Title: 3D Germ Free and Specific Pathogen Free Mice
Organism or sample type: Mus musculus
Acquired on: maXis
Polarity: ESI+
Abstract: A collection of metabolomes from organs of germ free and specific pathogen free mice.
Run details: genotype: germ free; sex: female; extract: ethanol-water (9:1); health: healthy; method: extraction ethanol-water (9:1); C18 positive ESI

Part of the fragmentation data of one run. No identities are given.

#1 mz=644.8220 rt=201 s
<pre>
644.818(21)
628.299(22)
605.786(19)
602.321(20)
530.228(26)
529.221(29)
512.183(23)
463.125(19)
430.154(29)
415.181(20)
400.180(36)
370.159(19)
366.120(19)
345.223(22)
344.148(26)
286.158(21)
285.157(67)
244.091(21)
214.121(100)
197.092(30)
186.089(38)
169.100(22)
</pre>

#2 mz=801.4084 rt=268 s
<pre>
798.368(16)
691.903(17)
570.249(15)
538.805(18)
536.261(21)
532.204(21)
519.278(13)
516.191(26)
514.310(13)
514.280(17)
499.311(14)
497.284(21)
496.274(26)
481.311(16)
481.273(37)
480.274(100)
462.266(31)
450.283(14)
422.191(14)
268.052(15)
260.077(13)
86.104(14)
</pre>

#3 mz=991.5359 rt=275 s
<pre>
822.400(12)
821.112(10)
668.316(10)
604.782(9)
590.321(9)
560.281(10)
558.253(9)
556.224(9)
518.243(9)
498.286(42)
497.271(17)
496.271(100)
482.286(10)
480.275(10)
478.262(25)
464.267(10)
353.248(12)
341.954(9)
333.156(10)
211.154(12)
174.091(9)
126.028(10)
</pre>

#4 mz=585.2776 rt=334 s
<pre>
585.273(100)
569.266(13)
568.276(12)
567.269(19)
551.350(12)
541.245(15)
532.241(11)
500.757(12)
488.361(16)
423.179(11)
414.095(11)
379.310(11)
328.918(13)
260.097(11)
233.765(13)
208.143(12)
157.142(14)
147.123(12)
120.093(11)
109.106(13)
102.067(16)
50.949(11)
</pre>

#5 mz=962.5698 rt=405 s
<pre>
456.295(4)
455.295(26)
454.290(100)
437.281(8)
436.281(22)
393.238(3)
314.276(11)
313.272(31)
</pre>

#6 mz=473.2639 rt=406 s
<pre>
434.225(18)
433.229(100)
415.222(18)
369.264(15)
353.272(29)
343.712(15)
314.277(16)
313.953(16)
313.273(93)
308.940(18)
290.928(23)
228.981(15)
210.968(41)
190.962(15)
179.972(15)
164.010(15)
154.943(24)
154.069(13)
120.994(18)
120.968(24)
85.109(18)
81.082(21)
</pre>

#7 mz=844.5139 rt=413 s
<pre>
803.962(12)
683.391(12)
675.154(12)
661.617(11)
633.169(11)
623.294(14)
617.259(13)
616.257(11)
560.292(14)
544.352(24)
535.355(11)
519.414(14)
519.319(46)
518.322(100)
459.251(17)
422.245(13)
365.121(15)
340.196(13)
339.225(13)
252.893(12)
184.079(11)
104.115(46)
</pre>

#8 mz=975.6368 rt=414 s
<pre>
725.413(5)
651.029(5)
627.015(5)
567.347(5)
518.317(10)
518.248(6)
502.285(6)
497.340(42)
496.400(7)
496.338(100)
493.527(7)
479.330(5)
462.282(5)
431.179(5)
356.222(5)
344.908(5)
328.218(5)
264.119(5)
246.157(5)
184.075(6)
147.087(6)
104.115(22)
</pre>

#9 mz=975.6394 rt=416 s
<pre>
945.424(4)
936.469(4)
559.292(4)
544.333(14)
543.318(5)
522.347(7)
518.315(9)
502.288(11)
498.339(11)
497.341(39)
496.437(5)
496.337(100)
481.329(4)
480.306(6)
478.337(8)
459.321(5)
360.188(4)
356.186(4)
339.289(4)
185.083(4)
184.219(6)
184.072(9)
</pre>

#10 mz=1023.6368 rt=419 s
<pre>
1020.816(13)
1019.698(9)
547.329(8)
546.394(9)
546.344(12)
545.340(41)
544.447(13)
544.338(100)
524.358(12)
523.356(24)
522.348(35)
505.322(9)
504.411(10)
503.295(9)
496.329(19)
484.022(11)
479.323(10)
285.713(11)
227.099(8)
184.073(12)
105.119(11)
104.112(21)
</pre>

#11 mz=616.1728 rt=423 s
<pre>
616.177(100)
614.401(15)
588.796(15)
578.251(15)
557.160(51)
497.128(17)
437.272(15)
398.996(16)
371.171(18)
355.191(15)
344.893(16)
322.276(15)
316.190(15)
267.129(15)
254.954(16)
187.111(14)
186.134(14)
174.884(17)
169.128(14)
140.071(14)
129.108(17)
104.114(14)
</pre>

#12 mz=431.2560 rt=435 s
<pre>
413.266(8)
356.955(8)
284.080(10)
263.245(8)
197.154(9)
175.158(8)
169.030(45)
161.134(8)
149.027(10)
139.022(8)
123.129(8)
123.058(8)
121.107(11)
115.046(9)
113.007(100)
109.938(8)
109.108(9)
107.091(11)
105.077(17)
95.096(14)
94.999(13)
83.097(10)
</pre>

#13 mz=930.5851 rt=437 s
<pre>
521.283(4)
493.233(3)
483.322(8)
482.324(45)
471.249(5)
464.318(4)
382.296(3)
357.154(4)
342.390(4)
342.307(27)
341.304(100)
339.269(4)
325.161(4)
310.310(8)
288.181(4)
287.285(3)
266.181(4)
257.886(3)
234.221(4)
179.925(3)
120.084(4)
113.139(4)
</pre>

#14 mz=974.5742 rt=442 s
<pre>
527.384(7)
527.318(24)
526.370(10)
526.312(100)
525.372(23)
524.368(52)
509.303(12)
508.305(37)
467.160(7)
422.272(15)
421.269(21)
413.832(7)
355.301(9)
342.306(16)
341.306(54)
341.253(6)
185.081(10)
184.078(24)
168.011(6)
106.057(21)
98.992(14)
52.062(6)
</pre>

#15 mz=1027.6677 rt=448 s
<pre>
548.362(4)
547.355(34)
546.631(3)
546.350(100)
525.378(3)
524.372(11)
322.792(3)
286.217(3)
184.075(3)
104.114(9)
</pre>

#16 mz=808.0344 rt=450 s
<pre>
806.053(4)
805.986(3)
805.516(6)
805.004(5)
553.840(5)
549.363(3)
548.357(5)
547.947(5)
547.352(33)
546.351(100)
544.342(4)
543.861(4)
543.352(4)
524.370(6)
505.170(4)
487.275(8)
483.344(4)
425.793(4)
394.199(4)
105.860(3)
104.114(24)
86.103(4)
</pre>

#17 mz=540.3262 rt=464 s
<pre>
475.427(11)
435.284(12)
368.305(9)
356.325(9)
355.315(14)
316.824(11)
313.271(9)
299.892(9)
290.121(14)
281.281(9)
244.290(9)
185.075(12)
184.076(100)
160.038(9)
155.014(11)
150.006(12)
148.005(9)
125.004(20)
123.124(9)
113.141(9)
104.115(11)
98.990(10)
</pre>

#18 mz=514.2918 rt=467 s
<pre>
479.233(10)
473.302(10)
457.262(12)
369.231(11)
343.323(10)
342.309(18)
341.385(13)
341.344(17)
341.304(100)
330.170(9)
323.236(12)
277.200(10)
269.699(11)
249.252(10)
193.067(10)
176.996(13)
155.016(14)
137.002(10)
109.109(11)
95.094(13)
91.069(12)
82.951(9)
</pre>

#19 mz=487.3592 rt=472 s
<pre>
487.360(100)
428.230(8)
427.203(7)
424.290(11)
421.123(7)
417.208(7)
416.027(9)
377.245(7)
371.216(8)
363.254(8)
362.686(7)
333.215(9)
314.775(8)
271.245(7)
258.161(8)
250.068(11)
235.000(8)
177.012(9)
170.982(9)
164.928(8)
142.944(8)
137.137(12)
</pre>

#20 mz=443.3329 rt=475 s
<pre>
443.335(100)
441.295(7)
423.213(7)
399.227(5)
329.285(5)
321.248(8)
307.109(7)
255.256(6)
242.185(6)
233.151(5)
213.166(5)
207.169(8)
187.044(6)
167.998(6)
157.095(6)
151.150(5)
136.079(5)
123.049(6)
100.993(6)
76.884(8)
67.989(8)
61.086(6)
</pre>

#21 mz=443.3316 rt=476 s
<pre>
443.332(100)
441.299(12)
429.670(7)
405.811(6)
401.255(6)
399.318(5)
397.802(6)
373.217(5)
325.136(6)
314.267(6)
243.175(8)
207.138(4)
201.123(4)
201.092(6)
187.117(6)
184.054(7)
155.147(6)
155.014(6)
145.103(5)
116.120(9)
104.101(6)
98.990(5)
</pre>

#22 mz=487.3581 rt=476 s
<pre>
487.358(100)
485.234(12)
430.189(6)
426.286(10)
367.197(6)
365.143(8)
350.256(16)
345.145(7)
342.914(12)
322.246(9)
309.112(9)
285.216(9)
245.110(9)
242.172(10)
233.127(7)
228.107(6)
215.083(7)
185.974(8)
168.968(6)
143.070(8)
126.028(10)
121.110(10)
</pre>

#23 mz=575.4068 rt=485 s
<pre>
575.410(100)
573.391(10)
560.922(10)
547.194(11)
429.089(9)
402.148(9)
401.259(10)
352.092(11)
335.264(11)
297.090(9)
295.157(13)
291.229(9)
284.260(10)
209.122(10)
184.071(11)
157.065(10)
151.082(17)
131.003(12)
123.122(9)
123.045(12)
109.110(13)
107.091(12)
</pre>

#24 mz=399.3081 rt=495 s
<pre>
399.305(100)
381.310(12)
331.225(12)
325.111(9)
311.293(15)
296.289(9)
294.072(9)
278.107(12)
276.121(10)
255.154(10)
233.118(9)
224.128(16)
192.024(13)
172.135(13)
155.113(15)
147.126(16)
145.098(12)
133.107(25)
125.099(13)
121.103(12)
111.127(15)
109.102(15)
</pre>

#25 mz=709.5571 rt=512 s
<pre>
381.287(5)
380.283(20)
379.280(74)
378.327(3)
375.287(3)
355.274(4)
354.267(18)
353.266(100)
353.160(4)
352.285(4)
352.251(4)
351.247(15)
350.281(4)
349.267(8)
343.194(3)
305.247(4)
</pre>

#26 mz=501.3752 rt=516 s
<pre>
501.374(100)
499.327(9)
498.260(9)
443.112(11)
364.122(9)
344.185(9)
298.960(9)
281.178(12)
271.248(13)
256.264(9)
245.111(13)
219.175(10)
198.149(11)
196.170(10)
150.113(13)
144.961(9)
142.953(10)
124.055(12)
116.977(10)
107.091(10)
101.033(9)
79.065(9)
</pre>

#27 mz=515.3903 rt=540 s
<pre>
515.389(100)
512.816(11)
512.267(14)
475.276(12)
444.142(14)
418.121(11)
393.663(13)
376.307(13)
357.142(12)
342.958(12)
281.055(11)
256.263(15)
256.200(13)
252.163(11)
235.162(11)
227.135(12)
187.060(11)
171.109(11)
170.982(13)
162.908(11)
147.063(13)
89.065(13)
</pre>

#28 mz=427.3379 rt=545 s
<pre>
427.336(100)
392.965(12)
372.434(14)
365.284(12)
321.234(10)
313.056(12)
297.903(10)
261.268(12)
259.123(12)
224.108(13)
166.171(10)
165.171(12)
163.154(10)
149.061(15)
125.135(11)
123.122(15)
123.043(12)
122.105(14)
121.106(10)
120.085(12)
119.054(13)
110.113(16)
</pre>

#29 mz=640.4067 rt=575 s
<pre>
640.404(100)
637.379(7)
548.334(8)
495.340(7)
475.423(8)
390.062(7)
311.297(7)
305.210(8)
257.089(7)
233.172(8)
223.029(7)
222.145(8)
203.126(15)
200.121(8)
185.118(8)
176.072(7)
165.086(7)
145.094(8)
144.087(9)
142.173(7)
124.090(8)
87.055(19)
</pre>

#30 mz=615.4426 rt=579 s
<pre>
615.443(100)
611.883(12)
469.371(10)
441.390(9)
391.331(11)
389.140(9)
377.149(13)
329.192(9)
313.261(10)
307.141(10)
295.025(12)
287.285(13)
284.891(10)
277.183(12)
264.129(12)
232.136(10)
231.201(9)
215.173(16)
184.954(13)
181.079(10)
141.162(13)
134.971(10)
</pre>

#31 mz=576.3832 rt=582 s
<pre>
576.386(100)
573.425(17)
559.393(13)
556.130(13)
539.326(18)
495.252(14)
415.220(15)
391.323(13)
385.170(14)
385.049(16)
370.136(14)
341.190(15)
317.238(14)
307.190(13)
295.100(12)
166.099(16)
133.094(17)
125.066(13)
119.069(13)
115.084(14)
93.083(14)
89.067(14)
</pre>

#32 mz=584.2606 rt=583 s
<pre>
584.259(10)
300.141(23)
299.139(100)
287.134(9)
286.132(36)
271.143(4)
269.105(5)
227.118(5)
</pre>

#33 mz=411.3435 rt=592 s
<pre>
411.344(100)
394.290(11)
371.166(12)
371.139(14)
368.341(12)
363.141(16)
351.329(12)
338.135(14)
295.162(12)
231.086(11)
225.094(11)
208.178(13)
205.761(13)
193.161(13)
151.148(15)
150.109(10)
133.098(14)
124.123(13)
116.073(15)
113.008(17)
111.137(16)
109.069(13)
</pre>

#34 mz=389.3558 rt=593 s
<pre>
387.338(7)
387.234(15)
387.192(18)
341.192(11)
329.227(9)
295.185(7)
289.137(6)
267.216(9)
265.212(7)
246.107(6)
240.946(6)
221.006(6)
191.182(6)
171.065(7)
150.025(8)
149.133(6)
149.055(10)
149.027(100)
137.101(8)
121.033(5)
111.118(7)
101.069(6)
</pre>

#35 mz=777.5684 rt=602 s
<pre>
777.568(100)
699.438(17)
698.464(15)
572.749(13)
560.169(14)
521.346(13)
461.352(13)
445.295(15)
389.297(14)
371.246(18)
359.148(14)
285.821(16)
275.871(13)
237.123(14)
231.161(13)
229.159(19)
215.147(12)
186.126(14)
175.153(14)
116.086(15)
115.084(13)
87.055(18)
</pre>

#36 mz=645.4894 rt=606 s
<pre>
645.489(100)
628.086(7)
566.292(8)
517.599(7)
507.424(7)
477.315(7)
475.081(8)
474.033(7)
418.109(7)
417.316(7)
337.926(7)
327.096(7)
292.235(7)
265.099(8)
195.069(9)
184.896(10)
178.106(7)
175.147(8)
172.981(8)
135.123(9)
98.992(10)
73.970(10)
</pre>

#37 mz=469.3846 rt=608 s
<pre>
469.384(100)
450.857(8)
425.325(9)
413.274(7)
407.383(7)
401.192(9)
367.925(10)
351.027(8)
348.339(8)
345.263(8)
341.307(9)
297.035(7)
289.144(7)
287.183(9)
272.107(7)
234.193(8)
215.141(8)
148.949(7)
133.089(8)
97.110(9)
97.069(10)
95.092(9)
</pre>

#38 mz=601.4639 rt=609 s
<pre>
601.464(100)
403.325(13)
375.178(16)
373.233(11)
372.254(15)
372.158(13)
343.220(12)
332.993(11)
321.234(13)
315.188(14)
250.962(12)
247.885(11)
221.015(12)
217.084(12)
215.993(11)
214.008(13)
191.034(13)
187.112(14)
167.010(11)
140.078(16)
124.092(13)
107.973(11)
</pre>

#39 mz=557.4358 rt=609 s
<pre>
557.436(100)
515.317(12)
492.495(8)
480.360(9)
478.362(9)
428.201(11)
371.181(10)
361.170(9)
352.854(9)
339.294(10)
302.321(8)
285.821(9)
242.841(10)
224.066(9)
223.070(10)
218.928(10)
186.968(9)
180.918(13)
177.091(8)
161.099(10)
136.086(10)
95.090(9)
</pre>

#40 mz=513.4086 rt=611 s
<pre>
513.409(100)
505.090(6)
470.319(6)
469.349(7)
466.313(7)
439.220(6)
349.252(6)
343.227(7)
263.135(5)
242.250(7)
229.078(6)
197.076(6)
195.099(6)
190.907(6)
181.957(7)
177.065(6)
165.163(7)
161.139(6)
134.090(6)
129.147(5)
121.077(6)
107.979(6)
</pre>

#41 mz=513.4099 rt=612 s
<pre>
513.411(100)
500.294(5)
443.342(5)
426.804(6)
381.818(5)
373.194(5)
343.710(5)
319.789(5)
307.801(7)
283.265(7)
269.131(6)
260.250(6)
249.185(6)
235.067(5)
210.190(5)
187.161(6)
182.053(7)
163.006(6)
161.071(6)
117.101(5)
82.967(5)
80.953(6)
</pre>

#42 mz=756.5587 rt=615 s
<pre>
756.556(100)
739.513(7)
699.574(8)
699.495(11)
566.410(7)
560.597(7)
468.332(8)
446.801(7)
441.966(8)
400.232(7)
389.324(9)
373.217(9)
368.245(7)
365.139(8)
345.093(9)
337.104(7)
322.914(7)
299.146(8)
267.103(8)
193.990(8)
184.075(8)
98.936(7)
</pre>

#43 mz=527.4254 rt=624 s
<pre>
527.426(100)
525.448(11)
525.357(12)
511.354(12)
490.380(9)
485.256(12)
423.172(12)
417.374(9)
387.256(10)
386.189(13)
385.170(11)
359.260(9)
359.200(12)
215.068(13)
206.158(9)
191.903(15)
190.907(15)
188.913(9)
163.078(11)
159.124(10)
138.076(9)
90.985(12)
</pre>

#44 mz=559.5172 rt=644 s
<pre>
559.523(100)
557.562(11)
557.431(18)
557.377(11)
516.421(10)
495.129(11)
475.719(13)
417.240(11)
411.265(11)
351.251(11)
333.201(12)
321.145(10)
284.811(12)
246.127(12)
219.096(11)
213.107(14)
197.082(12)
172.002(11)
119.958(11)
99.089(10)
87.049(10)
86.110(13)
</pre>

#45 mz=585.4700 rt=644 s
<pre>
585.471(100)
583.442(9)
582.859(10)
582.434(8)
582.380(9)
567.463(10)
565.324(9)
549.238(7)
497.383(7)
470.384(7)
460.512(9)
443.305(7)
365.790(10)
335.290(8)
331.186(8)
322.136(11)
302.062(7)
272.964(7)
190.101(9)
179.110(8)
177.113(7)
158.964(7)
</pre>

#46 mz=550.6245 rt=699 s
<pre>
550.626(100)
547.608(14)
492.323(13)
471.362(14)
440.138(13)
435.430(13)
373.233(13)
367.152(14)
357.139(15)
352.802(13)
350.271(17)
346.202(12)
315.192(14)
280.992(13)
259.098(13)
256.961(12)
222.967(14)
179.057(13)
176.063(13)
163.004(16)
160.038(15)
95.097(16)
</pre>

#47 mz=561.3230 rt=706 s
<pre>
561.328(52)
559.601(11)
559.516(28)
559.382(31)
536.354(12)
515.318(20)
471.418(12)
337.167(11)
330.849(16)
300.792(14)
288.057(11)
282.282(30)
266.288(12)
265.267(18)
264.267(100)
225.124(12)
223.035(14)
211.102(14)
206.895(13)
125.100(12)
107.975(12)
95.094(14)
</pre>

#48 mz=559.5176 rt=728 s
<pre>
559.517(100)
557.489(31)
557.443(13)
553.852(12)
515.324(28)
459.191(13)
448.229(13)
399.184(14)
383.169(13)
352.228(13)
315.203(13)
263.007(13)
255.063(17)
253.074(14)
196.006(14)
165.061(16)
148.008(16)
135.006(21)
127.050(15)
90.985(16)
88.056(14)
87.051(29)
</pre>

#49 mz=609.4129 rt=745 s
<pre>
609.411(100)
542.238(15)
538.606(12)
524.937(12)
521.625(12)
520.594(12)
520.568(11)
473.167(12)
454.496(12)
453.291(12)
441.255(11)
418.235(11)
346.027(11)
337.098(12)
331.058(11)
296.326(11)
290.134(13)
283.320(23)
282.312(21)
216.925(11)
205.140(11)
203.123(13)
</pre>

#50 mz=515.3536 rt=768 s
<pre>
515.352(100)
512.205(10)
481.167(11)
475.433(10)
468.252(12)
454.317(10)
445.396(10)
388.902(9)
330.022(10)
319.814(9)
313.173(13)
312.294(13)
284.267(10)
283.085(11)
258.283(10)
256.265(10)
217.088(13)
190.872(12)
176.072(14)
164.003(9)
102.099(11)
90.985(9)
</pre>

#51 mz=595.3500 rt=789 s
<pre>
593.392(9)
540.587(9)
540.375(9)
538.593(13)
538.395(21)
537.534(9)
537.389(100)
511.475(12)
449.292(10)
371.158(10)
369.203(9)
232.902(13)
214.104(11)
212.928(10)
205.117(9)
184.894(9)
158.965(10)
132.107(9)
97.106(10)
88.052(9)
87.051(11)
82.952(8)
</pre>

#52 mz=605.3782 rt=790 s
<pre>
603.506(9)
603.399(14)
539.473(11)
539.386(10)
538.397(39)
538.278(11)
537.503(12)
537.392(100)
443.144(10)
401.254(10)
336.928(14)
297.103(9)
283.144(10)
282.312(14)
268.293(10)
248.035(10)
223.058(9)
218.927(12)
200.953(9)
199.920(9)
94.073(10)
90.989(14)
</pre>
